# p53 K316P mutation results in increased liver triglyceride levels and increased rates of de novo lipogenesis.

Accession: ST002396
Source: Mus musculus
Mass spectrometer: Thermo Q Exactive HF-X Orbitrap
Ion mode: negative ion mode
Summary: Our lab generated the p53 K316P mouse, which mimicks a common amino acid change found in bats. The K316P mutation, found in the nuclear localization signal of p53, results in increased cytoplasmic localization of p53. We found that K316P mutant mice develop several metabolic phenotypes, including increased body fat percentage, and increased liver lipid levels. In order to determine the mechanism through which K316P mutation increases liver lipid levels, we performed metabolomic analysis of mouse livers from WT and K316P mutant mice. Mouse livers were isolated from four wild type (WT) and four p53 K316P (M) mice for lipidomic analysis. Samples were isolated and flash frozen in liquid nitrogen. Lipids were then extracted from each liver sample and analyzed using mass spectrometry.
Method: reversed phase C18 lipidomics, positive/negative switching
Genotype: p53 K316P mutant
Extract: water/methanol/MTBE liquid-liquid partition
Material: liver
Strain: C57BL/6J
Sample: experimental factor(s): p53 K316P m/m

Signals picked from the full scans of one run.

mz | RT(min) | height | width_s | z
365.2372 | 15.79 | 9.1e4 | 36 | -
768.5513 | 15.81 | 1.9e5 | 44 | -
680.6209 | 15.81 | 1.5e5 | 10 | -
805.5815 | 15.81 | 1.3e5 | 21 | -
418.9947 | 15.81 | 1.3e5 | 46 | -
507.0075 | 15.81 | 1.2e5 | 11 | -
483.0079 | 15.81 | 1.2e5 | 8 | -
281.0024 | 15.81 | 9.1e4 | 26 | -
810.5313 | 15.84 | 5.4e5 | 138 | -
843.8932 | 15.84 | 1.6e5 | 18 | -
890.1034 | 15.84 | 1.5e5 | 31 | -
928.9931 | 15.84 | 1.3e5 | 15 | -
683.0447 | 15.84 | 1.3e5 | 11 | -
395.0124 | 15.84 | 1.2e5 | 21 | -
323.1067 | 15.84 | 1.1e5 | 19 | -
708.6519 | 15.84 | 1.1e5 | 14 | -
551.0341 | 15.84 | 1.0e5 | 11 | -
697.4852 | 15.84 | 1.0e5 | 17 | -
246.9999 | 15.84 | 1.0e5 | 8 | -
495.0077 | 15.84 | 9.8e4 | 11 | -
220.9842 | 15.84 | 9.7e4 | 11 | -
420.9920 | 15.84 | 9.7e4 | 14 | -
342.9817 | 15.84 | 9.4e4 | 31 | -
572.9979 | 15.84 | 9.1e4 | 18 | -
830.5936 | 15.86 | 3.7e5 | 99 | -
742.5407 | 15.86 | 3.3e5 | 92 | -
689.7192 | 15.86 | 2.9e5 | 41 | 1
1475.9937 | 15.86 | 2.2e5 | 47 | -
350.1259 | 15.86 | 1.9e5 | 54 | -
794.5715 | 15.86 | 1.7e5 | 93 | -
1768.1807 | 15.86 | 1.4e5 | 25 | -
674.4853 | 15.86 | 1.3e5 | 32 | -
401.0039 | 15.86 | 1.3e5 | 56 | -
306.9999 | 15.86 | 1.3e5 | 50 | -
672.4711 | 15.86 | 1.3e5 | 33 | -
451.0012 | 15.86 | 1.2e5 | 21 | -
322.9932 | 15.86 | 1.2e5 | 19 | -
250.9947 | 15.86 | 1.2e5 | 32 | -
259.0173 | 15.86 | 1.1e5 | 22 | -
314.9874 | 15.86 | 9.2e4 | 27 | -
264.9910 | 15.86 | 9.0e4 | 10 | -
360.9915 | 15.86 | 7.1e4 | 8 | -
1622.2912 | 15.88 | 6.4e5 | 8 | 1
862.6268 | 15.88 | 3.9e5 | 20 | -
703.7346 | 15.88 | 3.1e5 | 53 | -
886.5542 | 15.88 | 2.3e5 | 109 | -
521.0231 | 15.88 | 1.4e5 | 13 | -
537.0173 | 15.88 | 1.1e5 | 26 | -
280.9848 | 15.88 | 1.1e5 | 21 | -
375.0064 | 15.88 | 1.0e5 | 30 | -
451.0195 | 15.88 | 9.6e4 | 10 | -
321.2109 | 15.91 | 4.1e5 | 165 | -
855.5974 | 15.91 | 2.2e5 | 105 | -
723.4991 | 15.91 | 1.6e5 | 14 | -
1199.8205 | 15.91 | 1.3e5 | 15 | -
331.0004 | 15.91 | 1.2e5 | 10 | -
444.9915 | 15.91 | 9.6e4 | 11 | -
437.0033 | 15.91 | 9.3e4 | 11 | -
1783.5883 | 15.93 | 2.3e5 | 21 | -
977.1447 | 15.93 | 1.9e5 | 15 | -
699.4977 | 15.93 | 1.6e5 | 14 | -
744.5554 | 15.93 | 1.3e5 | 28 | -
648.0483 | 15.93 | 1.2e5 | 13 | -
812.5395 | 15.93 | 1.1e5 | 13 | -
889.1009 | 15.95 | 6.0e5 | 42 | -
1819.1963 | 15.95 | 1.5e5 | 44 | -
490.9953 | 15.95 | 1.5e5 | 14 | -
347.0127 | 15.95 | 1.3e5 | 32 | -
373.0104 | 15.95 | 1.3e5 | 34 | -
774.8158 | 15.95 | 1.3e5 | 20 | -
382.9949 | 15.95 | 1.1e5 | 8 | -
323.0133 | 15.95 | 8.8e4 | 10 | -
1190.0654 | 15.98 | 3.4e5 | 6 | 1
738.5092 | 15.98 | 2.1e5 | 67 | -
927.9875 | 15.98 | 1.7e5 | 18 | -
1454.0053 | 15.98 | 1.4e5 | 15 | -
1040.1119 | 15.98 | 1.3e5 | 11 | -
788.8321 | 15.98 | 1.2e5 | 13 | -
368.9973 | 15.98 | 8.2e4 | 14 | -
732.7696 | 16.00 | 2.1e5 | 59 | -
770.5719 | 16.00 | 1.5e5 | 65 | -
1422.9544 | 16.00 | 1.2e5 | 18 | -
396.9908 | 16.00 | 1.1e5 | 14 | -
340.9840 | 16.00 | 1.0e5 | 39 | -
497.0048 | 16.00 | 1.0e5 | 13 | -
885.5515 | 16.02 | 3.8e5 | 130 | -
1718.5515 | 16.02 | 2.2e5 | 18 | -
467.0135 | 16.02 | 1.4e5 | 21 | -
862.5816 | 16.05 | 3.2e5 | 27 | -
310.1778 | 16.05 | 1.6e5 | 93 | -
843.0653 | 16.05 | 1.5e5 | 33 | -
370.9944 | 16.05 | 1.4e5 | 62 | -
283.0007 | 16.05 | 1.2e5 | 13 | -
529.3060 | 16.07 | 1.5e5 | 81 | -
336.9911 | 16.07 | 1.3e5 | 30 | -
473.0046 | 16.07 | 1.2e5 | 20 | -
1720.5578 | 16.07 | 1.1e5 | 11 | -
343.0004 | 16.07 | 8.8e4 | 8 | -
863.5305 | 16.09 | 5.3e5 | 42 | -
1801.1201 | 16.09 | 2.7e5 | 18 | -
406.9950 | 16.09 | 1.3e5 | 16 | -
337.2059 | 16.12 | 3.5e5 | 164 | -
312.9191 | 16.12 | 2.6e5 | 34 | -
1217.8337 | 16.12 | 1.5e5 | 10 | -
1819.1979 | 16.12 | 1.4e5 | 19 | -
247.0001 | 16.12 | 1.2e5 | 11 | -
805.5811 | 16.12 | 1.1e5 | 8 | -
346.9942 | 16.14 | 1.3e5 | 18 | -
427.0199 | 16.14 | 1.1e5 | 10 | -
279.1637 | 16.14 | 1.1e5 | 37 | -
431.0130 | 16.14 | 1.0e5 | 21 | -
328.9842 | 16.14 | 9.8e4 | 28 | -
514.9946 | 16.14 | 9.3e4 | 7 | -
532.2145 | 16.16 | 2.5e5 | 86 | -
763.5131 | 16.16 | 2.3e5 | 109 | -
903.1164 | 16.16 | 1.7e5 | 16 | -
977.1453 | 16.16 | 1.4e5 | 13 | -
498.0416 | 16.16 | 1.3e5 | 19 | -
1202.8400 | 16.16 | 1.3e5 | 14 | -
519.0267 | 16.16 | 1.3e5 | 55 | -
695.4674 | 16.16 | 1.1e5 | 10 | -
812.5389 | 16.16 | 9.7e4 | 13 | -
746.7859 | 16.19 | 1.9e5 | 45 | -
913.9714 | 16.19 | 1.6e5 | 30 | -
248.9605 | 16.19 | 1.5e5 | 30 | -
527.0144 | 16.19 | 1.4e5 | 9 | -
1471.9617 | 16.19 | 1.1e5 | 11 | -
463.0013 | 16.19 | 8.3e4 | 10 | -
717.7504 | 16.21 | 3.3e5 | 65 | 1
851.5649 | 16.21 | 1.5e5 | 54 | -
332.9979 | 16.21 | 1.4e5 | 118 | -
1392.1741 | 16.21 | 1.3e5 | 18 | -
492.9912 | 16.21 | 1.2e5 | 16 | -
382.9951 | 16.21 | 1.1e5 | 14 | -
445.0103 | 16.21 | 1.0e5 | 9 | -
889.6024 | 16.23 | 3.5e5 | 52 | -
827.5654 | 16.23 | 2.0e5 | 23 | -
864.5352 | 16.23 | 1.9e5 | 55 | -
680.6206 | 16.23 | 1.8e5 | 10 | -
708.6516 | 16.23 | 1.8e5 | 18 | -
1421.9474 | 16.23 | 1.4e5 | 25 | -
326.9882 | 16.23 | 1.0e5 | 11 | -
365.0039 | 16.23 | 9.9e4 | 23 | -
323.1899 | 16.23 | 9.6e4 | 21 | -
254.9864 | 16.26 | 1.8e5 | 107 | -
387.0258 | 16.26 | 1.5e5 | 10 | -
694.6367 | 16.26 | 1.4e5 | 30 | -
432.9921 | 16.26 | 1.2e5 | 24 | -
318.9819 | 16.28 | 1.3e5 | 12 | -
459.0263 | 16.28 | 1.2e5 | 16 | -
569.0237 | 16.28 | 1.2e5 | 34 | -
413.0038 | 16.28 | 1.1e5 | 20 | -
296.9969 | 16.28 | 1.0e5 | 38 | -
1785.6041 | 16.31 | 7.4e5 | 34 | 1
1075.0753 | 16.31 | 1.4e5 | 20 | -
699.4975 | 16.31 | 1.2e5 | 10 | -
671.4669 | 16.33 | 3.4e5 | 123 | -
731.7665 | 16.33 | 2.9e5 | 62 | -
302.2034 | 16.33 | 2.2e5 | 20 | -
863.6182 | 16.33 | 1.9e5 | 10 | -
927.9882 | 16.33 | 1.7e5 | 21 | -
957.0231 | 16.33 | 1.2e5 | 17 | -
368.9974 | 16.33 | 1.1e5 | 26 | -
331.0004 | 16.33 | 1.1e5 | 37 | -
443.0129 | 16.33 | 1.1e5 | 11 | -
353.0043 | 16.33 | 1.1e5 | 14 | -
410.9878 | 16.33 | 9.3e4 | 10 | -
1091.7539 | 16.35 | 2.5e5 | 34 | -
304.9837 | 16.35 | 1.8e5 | 87 | -
264.9908 | 16.35 | 1.4e5 | 49 | -
803.5661 | 16.38 | 3.0e5 | 123 | -
828.5758 | 16.38 | 1.9e5 | 108 | -
843.8923 | 16.38 | 1.6e5 | 20 | -
791.5445 | 16.38 | 1.5e5 | 16 | -
515.0336 | 16.38 | 1.5e5 | 40 | -
487.0203 | 16.38 | 1.4e5 | 37 | -
308.9974 | 16.38 | 1.1e5 | 17 | -
898.1061 | 16.40 | 4.5e5 | 126 | -
745.7820 | 16.40 | 3.1e5 | 44 | -
1324.1115 | 16.40 | 1.9e5 | 23 | -
1475.9935 | 16.40 | 1.5e5 | 13 | -
529.3057 | 16.40 | 1.5e5 | 12 | -
316.9841 | 16.40 | 1.5e5 | 22 | -
1718.5522 | 16.40 | 1.4e5 | 13 | -
928.9924 | 16.40 | 1.3e5 | 19 | -
437.0230 | 16.40 | 1.2e5 | 54 | -
341.0038 | 16.40 | 1.2e5 | 24 | -
1797.2169 | 16.42 | 9.1e5 | 126 | -
794.5714 | 16.42 | 1.6e5 | 23 | -
216.9892 | 16.42 | 1.3e5 | 16 | -
850.5631 | 16.45 | 2.5e5 | 146 | -
218.7319 | 16.45 | 2.4e5 | 47 | -
843.0653 | 16.45 | 1.9e5 | 14 | -
403.0011 | 16.45 | 1.3e5 | 17 | -
555.0079 | 16.45 | 1.1e5 | 21 | -
1566.9652 | 16.45 | 1.1e5 | 13 | -
348.9910 | 16.45 | 1.0e5 | 17 | -
862.5257 | 16.47 | 1.2e5 | 10 | -
327.0058 | 16.47 | 1.2e5 | 10 | -
451.0193 | 16.47 | 1.2e5 | 14 | -
